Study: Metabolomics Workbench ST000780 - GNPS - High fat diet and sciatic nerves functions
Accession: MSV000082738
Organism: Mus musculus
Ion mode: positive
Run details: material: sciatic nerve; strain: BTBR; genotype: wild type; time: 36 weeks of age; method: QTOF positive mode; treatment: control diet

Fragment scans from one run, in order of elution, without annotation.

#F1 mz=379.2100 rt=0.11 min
mz,intensity
71.089,2
98.974,2
100.114,4
101.060,4
149.023,27
154.932,15
172.934,4
172.946,7
195.038,3
196.941,13
198.959,4
212.889,2
214.954,100
214.976,6
215.955,3
216.960,3
232.962,3
249.084,2
256.965,31
257.001,18
257.968,3
258.945,16
258.967,24
275.000,4
275.013,7
276.966,5
279.093,9
280.102,16
296.953,3
296.977,6
300.878,2
316.909,6
318.998,8
319.007,2
319.056,2
379.212,7

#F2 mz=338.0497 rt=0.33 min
mz,intensity
71.035,22
73.032,5
88.060,17
90.057,4
105.085,4
124.034,2
126.032,1
141.060,2
143.057,1
177.035,100
179.032,93
194.060,2
196.057,2
230.035,3
232.033,7
283.034,4
285.033,14

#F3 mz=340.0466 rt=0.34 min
mz,intensity
71.038,14
73.035,8
88.064,13
90.061,7
105.091,3
107.088,2
124.039,1
126.036,1
143.062,1
177.043,33
179.040,100
181.037,34
196.066,2
232.045,4
234.041,4
285.048,5
287.044,10
340.048,1

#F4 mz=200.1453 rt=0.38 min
mz,intensity
54.988,3
56.965,2
58.068,2
70.067,3
91.970,8
98.099,24
98.917,3
98.976,50
114.089,10
114.895,13
139.936,2
140.005,8
140.085,5
140.993,63
142.103,36
158.992,13
159.038,11
182.134,28
200.146,100

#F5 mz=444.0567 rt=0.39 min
mz,intensity
112.896,93
114.892,61
136.936,24
136.945,17
139.913,37
165.964,59
181.963,32
186.828,4
192.016,18
213.850,17
218.942,17
262.758,9
263.929,14
268.834,34
269.831,5
270.825,14
271.827,39
279.902,29
292.941,10
293.884,35
295.877,15
302.946,10
345.951,41
345.965,16
345.989,16
361.946,100
383.862,6

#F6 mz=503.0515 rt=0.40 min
mz,intensity
112.895,100
114.893,85
136.942,35
138.936,13
166.949,13
208.006,10
208.991,6
210.876,10
218.934,7
234.913,8
234.921,13
246.778,27
248.779,29
262.756,16
264.755,25
268.832,26
270.826,59
270.847,6
272.823,22
278.903,11
292.875,45
294.870,6
306.736,6
320.714,6
322.711,25
322.887,36
332.901,12
338.689,24
338.856,6
338.921,12
344.760,12
346.768,6
346.949,39
404.722,36
420.696,22
428.761,7

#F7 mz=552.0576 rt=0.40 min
mz,intensity
112.896,100
114.894,67
136.940,86
138.939,26
191.984,32
192.012,21
207.992,17
208.014,68
218.948,19
234.915,31
236.914,35
262.764,16
268.832,33
270.828,45
284.812,19
288.799,15
290.021,17
292.873,90
294.872,55
294.888,28
295.882,33
308.863,22
310.843,20
316.919,40
318.917,18
319.908,41
372.014,42
374.891,20
387.971,15
387.990,30
393.934,15
453.776,16
453.793,24
453.818,33
474.817,50
490.832,34

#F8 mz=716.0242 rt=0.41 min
mz,intensity
112.896,35
114.892,37
136.938,67
218.943,61
234.917,100
236.915,31
241.999,52
284.801,42
286.801,39
292.873,71
294.875,58
308.847,44
310.847,38
316.920,88
318.924,50
332.894,90
334.892,29
337.887,31
421.982,29
437.954,45
448.800,26
464.789,23
466.780,26
482.769,24
488.833,37
490.831,21
496.897,27
542.718,37
548.786,28
564.747,33
580.726,24
617.812,25
617.833,37
617.852,25
617.934,38
648.747,25

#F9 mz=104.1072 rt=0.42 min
mz,intensity
56.052,1
57.889,1
58.068,50
59.076,5
59.898,1
60.084,64
104.109,100

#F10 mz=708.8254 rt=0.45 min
mz,intensity
136.940,26
218.942,16
234.178,1
234.916,57
316.919,59
332.895,65
414.897,42
430.875,8
511.221,1
512.794,2
512.872,91
528.845,12
594.898,2
608.881,1
610.743,4
610.849,100
626.808,1
626.850,3
708.823,53

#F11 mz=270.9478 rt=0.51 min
mz,intensity
94.928,4
96.922,7
112.896,22
114.892,7
172.906,14
210.918,20
211.184,17
270.948,100

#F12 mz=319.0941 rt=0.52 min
mz,intensity
94.931,8
112.899,1
122.920,2
136.941,17
138.937,20
160.900,2
176.874,2
176.939,1
196.952,1
198.954,1
218.941,4
220.897,2
220.942,9
234.904,3
236.913,6
236.935,2
259.003,1
274.909,14
302.148,2
302.205,2
319.098,100

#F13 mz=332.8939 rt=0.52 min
mz,intensity
106.951,1
136.940,100
176.871,3
234.917,77
235.051,1
272.933,2
272.952,7
332.891,19

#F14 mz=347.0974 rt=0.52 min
mz,intensity
112.899,1
120.966,100
286.986,2
287.077,71
302.978,1
347.099,30

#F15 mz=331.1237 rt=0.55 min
mz,intensity
91.053,5
98.985,3
104.992,73
112.897,2
136.941,4
149.024,6
150.026,10
166.951,5
210.992,1
232.995,23
249.028,6
270.892,2
270.947,100
271.101,78
271.135,3
271.155,5
296.232,7
314.142,13
314.239,7
314.264,7
331.125,72

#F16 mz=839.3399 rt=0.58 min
mz,intensity
425.136,29
453.167,100
839.339,13

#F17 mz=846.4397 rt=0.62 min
mz,intensity
119.086,13
135.081,4
281.139,8
295.118,2
397.202,2
413.886,1
415.211,100
432.238,44
846.441,17

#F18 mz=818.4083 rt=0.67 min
mz,intensity
105.070,2
119.085,11
135.080,3
147.063,1
267.123,2
281.137,7
295.116,2
387.179,25
397.202,2
404.205,13
404.263,1
404.285,1
415.210,100
432.236,49
453.173,1
454.170,2
633.576,7
818.409,19

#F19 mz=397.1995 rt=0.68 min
mz,intensity
65.037,1
91.053,3
95.053,3
111.045,4
119.086,81
129.053,3
133.063,10
135.075,3
135.088,4
142.088,2
145.101,2
149.022,14
150.026,2
156.095,3
171.116,2
177.103,5
195.125,2
199.106,3
216.948,2
251.062,1
256.967,11
258.937,4
263.127,6
323.207,3
380.222,12
397.199,100

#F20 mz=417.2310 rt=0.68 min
mz,intensity
91.056,2
92.058,2
107.086,2
108.091,2
118.075,2
119.085,100
120.089,71
121.092,19
133.064,2
134.067,1
135.080,9
136.083,5
137.087,3
282.142,1
283.147,3
297.117,3

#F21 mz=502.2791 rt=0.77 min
mz,intensity
70.067,1
88.077,32
119.086,15
135.081,3
281.138,3
295.118,1
397.200,1
415.211,28
500.675,1
502.279,100

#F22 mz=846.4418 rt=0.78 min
mz,intensity
119.086,11
135.081,3
281.138,6
295.118,1
397.201,1
415.211,100
432.238,33
846.439,12

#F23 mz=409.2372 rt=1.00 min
mz,intensity
58.074,1
59.062,38
89.059,5
114.144,6
141.126,2
149.026,14
150.028,15
159.119,7
172.120,5
177.114,9
195.124,11
198.953,7
210.201,3
226.106,14
227.110,8
246.871,8
288.941,25
289.151,50
302.956,6
307.975,5
347.137,69
349.008,6
349.075,6
351.274,16
377.140,13
391.161,7
391.273,7
392.274,12
409.235,100

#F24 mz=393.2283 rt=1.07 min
mz,intensity
59.066,9
100.116,14
113.056,9
113.068,13
114.066,3
116.970,12
149.025,47
167.038,11
212.921,4
226.107,74
227.111,100
229.222,17
232.988,9
279.161,14
303.167,39
317.178,30
347.194,21
361.206,58
376.239,49

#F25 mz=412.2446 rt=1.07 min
mz,intensity
55.055,4
83.087,7
87.044,2
100.112,100
128.107,10
146.876,2
148.894,2
217.018,5
217.049,3
232.982,24
250.989,6
285.911,2
293.004,33
352.032,8
352.052,5
371.159,10
371.240,1
377.235,17
395.228,6
395.269,10

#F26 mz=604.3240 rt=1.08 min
mz,intensity
100.111,7
105.071,5
421.198,2
604.326,100

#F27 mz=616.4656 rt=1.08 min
mz,intensity
89.058,45
133.088,46
177.122,19
229.213,5
339.297,25
422.325,42
459.288,95
496.295,8
557.158,50
557.184,13
599.300,17
599.398,26
599.428,100
599.459,52

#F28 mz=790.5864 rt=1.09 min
mz,intensity
59.054,1
117.093,2
157.120,1
175.130,2
233.178,3
291.212,1
335.221,1
349.262,1
394.293,1
407.311,1
465.332,1
603.616,1
605.551,37
773.564,11
788.049,1
788.094,1
790.582,100

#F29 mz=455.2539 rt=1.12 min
mz,intensity
59.063,68
119.084,1
195.036,2
282.281,1
283.285,2
450.296,2
455.254,100

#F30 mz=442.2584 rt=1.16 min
mz,intensity
59.063,2
59.070,1
69.037,2
85.028,2
85.039,2
91.055,1
99.046,1
100.114,2
107.086,1
119.087,16
129.054,2
135.081,4
155.012,1
207.092,2
207.109,3
262.292,2
263.128,100
337.983,1
381.967,1
397.199,98
397.234,1
407.212,1
425.267,3
425.328,5
442.264,39

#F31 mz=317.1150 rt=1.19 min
mz,intensity
59.064,1
98.979,10
127.084,2
196.918,16
196.960,14
256.964,41
264.237,6
274.977,2
274.993,5
282.248,15
282.261,11
300.266,2
317.117,100

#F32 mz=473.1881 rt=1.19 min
mz,intensity
59.063,24
85.031,1
100.116,2
116.967,17
134.979,3
152.983,1
195.035,100
195.062,2
232.979,4
279.088,3
292.994,2
321.205,2
338.230,1
353.197,1
385.346,2
397.195,10
473.192,8

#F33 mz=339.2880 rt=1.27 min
mz,intensity
55.057,2
57.040,2
59.062,4
69.076,7
71.089,4
81.072,2
91.051,2
93.074,4
95.089,3
98.976,33
158.998,28
159.033,3
219.017,16
219.057,16
256.961,24
279.017,41
279.163,5
339.285,100

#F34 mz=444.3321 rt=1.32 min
mz,intensity
57.072,3
59.066,1
89.060,5
93.073,3
119.088,3
121.062,6
133.082,8
147.079,2
165.088,5
177.117,2
191.202,3
209.115,11
209.124,2
233.188,6
233.195,1
264.281,2
277.220,7
315.181,51
347.313,5
399.248,12
427.192,1
427.304,87
427.340,3
444.337,100

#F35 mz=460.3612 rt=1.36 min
mz,intensity
59.065,1
70.069,2
88.077,69
99.047,2
119.084,7
135.078,4
239.154,2
249.127,3
251.171,3
288.263,4
306.271,6
306.288,5
309.172,3
386.240,1
415.211,13
419.176,2
425.243,6
443.280,6
460.362,100

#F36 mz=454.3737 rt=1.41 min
mz,intensity
88.078,1
89.061,9
100.116,2
104.110,3
113.134,1
133.085,13
149.022,6
149.035,3
159.120,1
177.111,6
195.125,7
239.149,1
261.143,3
283.171,55
283.214,3
289.132,2
393.245,3
402.981,2
436.267,3
437.345,38
454.376,100

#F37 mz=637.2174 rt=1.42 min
mz,intensity
59.063,12
133.086,2
223.136,1
247.203,2
248.205,1
456.182,1
619.428,5
620.430,6
637.216,100

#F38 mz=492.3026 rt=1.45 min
mz,intensity
85.030,1
100.114,1
116.967,1
195.033,6
251.046,5
307.106,4
363.173,13
363.202,2
405.200,1
419.233,11
432.166,2
448.242,7
449.281,1
475.297,14
475.334,3
492.299,100

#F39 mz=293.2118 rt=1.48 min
mz,intensity
55.056,3
77.039,3
79.058,3
105.070,14
121.028,12
131.089,2
133.064,100
146.872,41
148.891,13
148.895,6
149.023,65
159.081,16
163.039,4
173.056,2
173.135,2
187.081,6
219.176,4
232.982,71
250.997,19
275.130,5
275.191,10
275.254,10
293.211,41

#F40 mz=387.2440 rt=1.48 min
mz,intensity
59.062,7
85.028,3
95.082,2
98.974,2
181.161,1
193.019,5
195.039,3
266.313,2
267.164,100
267.193,2
268.168,2
285.173,19
303.189,2
327.075,1
327.181,18
327.201,3
327.216,6
328.065,2
335.287,2
345.199,4
370.132,2
